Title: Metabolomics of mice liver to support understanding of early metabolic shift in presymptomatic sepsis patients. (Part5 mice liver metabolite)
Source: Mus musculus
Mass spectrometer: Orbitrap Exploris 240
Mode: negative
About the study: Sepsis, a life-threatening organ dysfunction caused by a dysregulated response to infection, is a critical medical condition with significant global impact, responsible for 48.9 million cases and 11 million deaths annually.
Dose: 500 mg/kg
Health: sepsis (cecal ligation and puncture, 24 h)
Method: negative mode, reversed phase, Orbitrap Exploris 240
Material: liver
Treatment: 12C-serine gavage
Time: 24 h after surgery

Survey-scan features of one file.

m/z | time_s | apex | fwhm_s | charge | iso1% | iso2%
261.881 | 650 | 3.0e4 | 10 | - | - | -
624.708 | 650 | 3.5e4 | 6 | - | - | -
251.938 | 651 | 4.9e4 | 28 | - | - | -
446.832 | 651 | 3.1e4 | 5 | - | - | -
206.979 | 651 | 2.9e4 | 5 | - | - | -
330.899 | 652 | 4.1e4 | 58 | - | - | -
308.864 | 652 | 3.8e4 | 22 | - | - | -
403.849 | 652 | 3.6e4 | 9 | - | - | -
128.871 | 652 | 3.6e4 | 17 | - | - | -
690.749 | 652 | 3.3e4 | 20 | - | - | -
214.926 | 652 | 3.2e4 | 7 | - | - | -
398.887 | 652 | 3.5e4 | 24 | - | - | -
319.890 | 652 | 2.9e4 | 3 | - | - | -
342.825 | 652 | 2.9e4 | 9 | - | - | -
223.901 | 653 | 1.2e5 | 7 | - | - | -
414.851 | 653 | 3.3e4 | 36 | - | - | -
344.864 | 653 | 2.8e4 | 5 | - | - | -
617.768 | 654 | 3.7e4 | 5 | - | - | -
204.974 | 654 | 2.9e4 | 5 | - | - | -
147.942 | 654 | 3.6e4 | 18 | - | - | -
256.921 | 654 | 3.4e4 | 17 | - | - | -
189.889 | 654 | 3.3e4 | 10 | - | - | -
318.798 | 654 | 3.3e4 | 8 | - | - | -
507.876 | 655 | 3.3e4 | 7 | - | - | -
156.895 | 656 | 3.2e4 | 11 | - | - | -
657.717 | 656 | 4.4e4 | 3 | - | - | -
464.803 | 656 | 4.0e4 | 26 | - | - | -
601.364 | 656 | 3.8e4 | 3 | - | - | -
174.952 | 656 | 3.5e4 | 14 | - | - | -
217.872 | 656 | 3.2e4 | 7 | - | - | -
597.790 | 656 | 3.2e4 | 12 | - | - | -
518.832 | 656 | 3.0e4 | 13 | - | - | -
173.876 | 656 | 2.9e4 | 12 | - | - | -
644.850 | 656 | 2.8e4 | 8 | - | - | -
342.854 | 657 | 4.1e4 | 31 | - | - | -
624.708 | 657 | 3.8e4 | 31 | - | - | -
209.919 | 657 | 3.7e4 | 3 | - | - | -
131.944 | 657 | 3.6e4 | 9 | - | - | -
477.778 | 657 | 3.1e4 | 7 | - | - | -
594.838 | 657 | 3.1e4 | 7 | - | - | -
481.793 | 657 | 2.8e4 | 13 | - | - | -
219.951 | 658 | 1.2e5 | 55 | - | - | -
102.934 | 658 | 8.2e4 | 5 | - | - | -
464.164 | 658 | 4.2e4 | 17 | - | - | -
146.884 | 658 | 3.9e4 | 22 | - | - | -
104.929 | 658 | 3.9e4 | 14 | - | - | -
257.905 | 658 | 3.3e4 | 7 | - | - | -
519.778 | 658 | 5.7e4 | 21 | - | - | -
550.799 | 658 | 3.7e4 | 37 | - | - | -
756.739 | 658 | 3.7e4 | 5 | - | - | -
324.846 | 658 | 3.4e4 | 5 | - | - | -
214.880 | 658 | 3.4e4 | 9 | - | - | -
483.792 | 658 | 3.3e4 | 4 | - | - | -
260.902 | 658 | 2.8e4 | 9 | - | - | -
285.853 | 659 | 4.5e4 | 55 | - | - | -
522.777 | 659 | 3.4e4 | 11 | - | - | -
230.905 | 659 | 3.1e4 | 9 | - | - | -
348.839 | 659 | 3.0e4 | 9 | - | - | -
343.893 | 660 | 3.6e4 | 37 | - | - | -
394.817 | 660 | 3.5e4 | 12 | - | - | -
318.872 | 660 | 2.8e4 | 6 | - | - | -
611.717 | 660 | 4.2e4 | 37 | - | - | -
266.896 | 660 | 4.1e4 | 24 | - | - | -
178.961 | 660 | 3.4e4 | 7 | - | - | -
482.811 | 660 | 3.0e4 | 7 | - | - | -
324.835 | 661 | 5.2e4 | 107 | - | - | -
297.925 | 661 | 4.7e4 | 24 | - | - | -
451.808 | 661 | 4.1e4 | 40 | - | - | -
186.934 | 661 | 3.8e4 | 46 | - | - | -
679.705 | 661 | 3.4e4 | 26 | - | - | -
117.000 | 662 | 3.2e4 | 9 | - | - | -
437.814 | 662 | 3.1e4 | 6 | - | - | -
256.868 | 663 | 4.5e4 | 42 | - | - | -
292.883 | 663 | 3.5e4 | 6 | - | - | -
766.694 | 663 | 3.3e4 | 8 | - | - | -
147.942 | 663 | 3.3e4 | 7 | - | - | -
561.865 | 663 | 3.1e4 | 12 | - | - | -
520.911 | 663 | 2.8e4 | 3 | - | - | -
102.933 | 663 | 6.2e4 | 5 | - | - | -
193.997 | 663 | 4.1e4 | 12 | - | - | -
235.827 | 663 | 2.8e4 | 9 | - | - | -
208.977 | 664 | 2.8e4 | 11 | - | - | -
178.904 | 665 | 4.4e4 | 74 | - | - | -
579.813 | 665 | 3.7e4 | 41 | - | - | -
657.717 | 665 | 3.1e4 | 9 | - | - | -
790.694 | 665 | 2.9e4 | 7 | - | - | -
241.914 | 665 | 6.0e4 | 10 | - | - | -
261.900 | 665 | 3.2e4 | 5 | - | - | -
261.881 | 665 | 3.0e4 | 15 | - | - | -
218.952 | 666 | 3.4e4 | 53 | - | - | -
154.974 | 666 | 3.4e4 | 9 | - | - | -
262.858 | 666 | 3.2e4 | 15 | - | - | -
141.936 | 666 | 3.0e4 | 4 | - | - | -
432.182 | 666 | 2.9e4 | 16 | - | - | -
754.740 | 667 | 5.7e4 | 83 | - | - | -
238.858 | 667 | 3.2e4 | 17 | - | - | -
582.881 | 667 | 3.2e4 | 20 | - | - | -
147.939 | 667 | 3.1e4 | 11 | - | - | -
328.891 | 667 | 2.9e4 | 7 | - | - | -
314.848 | 667 | 3.9e4 | 9 | - | - | -
483.792 | 667 | 3.7e4 | 9 | - | - | -
206.979 | 667 | 3.2e4 | 13 | - | - | -
288.936 | 668 | 4.9e4 | 32 | - | - | -
507.875 | 668 | 3.3e4 | 11 | - | - | -
136.906 | 668 | 3.3e4 | 70 | - | - | -
616.768 | 668 | 2.9e4 | 8 | - | - | -
330.899 | 668 | 2.8e4 | 5 | - | - | -
327.906 | 669 | 3.2e4 | 5 | - | - | -
191.946 | 669 | 3.1e4 | 14 | - | - | -
250.884 | 669 | 4.0e4 | 68 | - | - | -
357.922 | 669 | 3.5e4 | 34 | - | - | -
407.879 | 669 | 3.5e4 | 12 | - | - | -
597.790 | 669 | 3.5e4 | 7 | - | - | -
538.826 | 669 | 3.3e4 | 4 | - | - | -
778.711 | 669 | 3.0e4 | 7 | - | - | -
206.966 | 669 | 2.8e4 | 13 | - | - | -
437.814 | 670 | 3.9e4 | 7 | - | - | -
342.854 | 670 | 3.9e4 | 11 | - | - | -
173.876 | 670 | 3.8e4 | 24 | - | - | -
187.097 | 670 | 3.7e4 | 21 | - | - | -
624.755 | 670 | 3.6e4 | 26 | - | - | -
522.776 | 670 | 3.2e4 | 6 | - | - | -
166.994 | 670 | 3.2e4 | 28 | - | - | -
209.928 | 670 | 2.8e4 | 20 | - | - | -
308.863 | 671 | 4.3e4 | 5 | - | - | -
669.749 | 671 | 3.0e4 | 12 | - | - | -
292.883 | 671 | 2.9e4 | 5 | - | - | -
171.947 | 671 | 3.2e4 | 9 | - | - | -
147.935 | 671 | 3.1e4 | 8 | - | - | -
119.033 | 671 | 3.0e4 | 8 | - | - | -
104.929 | 672 | 3.2e4 | 5 | - | - | -
766.695 | 672 | 2.8e4 | 5 | - | - | -
651.732 | 673 | 3.4e4 | 4 | - | - | -
455.786 | 673 | 2.8e4 | 11 | - | - | -
553.876 | 673 | 3.9e4 | 34 | - | - | -
544.819 | 673 | 3.7e4 | 34 | - | - | -
343.893 | 673 | 3.2e4 | 14 | - | - | -
518.832 | 673 | 3.1e4 | 8 | - | - | -
159.887 | 674 | 3.7e4 | 44 | - | - | -
75.009 | 674 | 3.0e4 | 5 | - | - | -
204.897 | 675 | 2.8e4 | 11 | - | - | -
157.863 | 675 | 3.8e4 | 61 | - | - | -
468.816 | 675 | 3.7e4 | 16 | - | - | -
170.833 | 675 | 3.3e4 | 45 | - | - | -
154.974 | 675 | 3.3e4 | 10 | - | - | -
306.908 | 675 | 2.8e4 | 11 | - | - | -
407.879 | 676 | 3.9e4 | 6 | - | - | -
690.749 | 676 | 3.3e4 | 5 | - | - | -
308.864 | 676 | 3.2e4 | 5 | - | - | -
601.765 | 677 | 1.8e5 | 3 | - | - | -
219.951 | 677 | 1.6e5 | 11 | - | - | -
132.923 | 677 | 1.5e5 | 3 | - | - | -
184.856 | 677 | 1.5e5 | 3 | - | - | -
678.795 | 677 | 1.4e5 | 4 | - | - | -
114.949 | 677 | 1.3e5 | 3 | - | - | -
561.865 | 677 | 1.1e5 | 5 | - | - | -
127.942 | 677 | 1.0e5 | 3 | - | - | -
83.931 | 677 | 9.5e4 | 3 | - | - | -
121.905 | 677 | 9.1e4 | 15 | - | - | -
390.872 | 677 | 8.3e4 | 4 | - | - | -
147.947 | 677 | 7.8e4 | 16 | - | - | -
174.926 | 677 | 7.7e4 | 4 | - | - | -
342.825 | 677 | 7.4e4 | 6 | - | - | -
231.871 | 677 | 6.6e4 | 14 | - | - | -
223.951 | 677 | 6.2e4 | 14 | - | - | -
418.846 | 677 | 6.0e4 | 7 | - | - | -
165.894 | 677 | 6.0e4 | 8 | - | - | -
365.884 | 677 | 5.1e4 | 14 | - | - | -
482.811 | 677 | 4.5e4 | 5 | - | - | -
517.779 | 677 | 4.5e4 | 5 | - | - | -
131.944 | 677 | 4.4e4 | 14 | - | - | -
176.949 | 677 | 4.3e4 | 80 | - | - | -
306.859 | 677 | 3.6e4 | 5 | - | - | -
466.795 | 677 | 3.5e4 | 7 | - | - | -
276.896 | 677 | 3.3e4 | 34 | - | - | -
177.952 | 677 | 3.2e4 | 26 | - | - | -
218.868 | 677 | 3.1e4 | 7 | - | - | -
236.920 | 677 | 3.1e4 | 21 | - | - | -
654.721 | 677 | 2.9e4 | 5 | - | - | -
451.808 | 677 | 5.9e4 | 23 | - | - | -
657.717 | 677 | 4.7e4 | 7 | - | - | -
346.864 | 677 | 4.6e4 | 121 | - | - | -
290.890 | 677 | 3.7e4 | 12 | - | - | -
481.793 | 677 | 3.5e4 | 18 | - | - | -
231.924 | 677 | 3.0e4 | 5 | - | - | -
483.791 | 677 | 2.9e4 | 6 | - | - | -
102.934 | 678 | 8.2e4 | 9 | - | - | -
89.941 | 678 | 4.0e4 | 52 | - | - | -
104.929 | 679 | 3.9e4 | 7 | - | - | -
507.835 | 679 | 3.5e4 | 8 | - | - | -
641.777 | 679 | 3.4e4 | 11 | - | - | -
246.908 | 679 | 3.2e4 | 12 | - | - | -
464.164 | 679 | 3.2e4 | 18 | - | - | -
137.896 | 679 | 2.9e4 | 10 | - | - | -
155.897 | 679 | 4.0e4 | 38 | - | - | -
333.864 | 679 | 3.4e4 | 12 | - | - | -
209.928 | 679 | 2.8e4 | 12 | - | - | -
274.960 | 680 | 4.8e4 | 70 | - | - | -
342.854 | 680 | 4.7e4 | 4 | - | - | -
302.874 | 680 | 4.5e4 | 58 | - | - | -
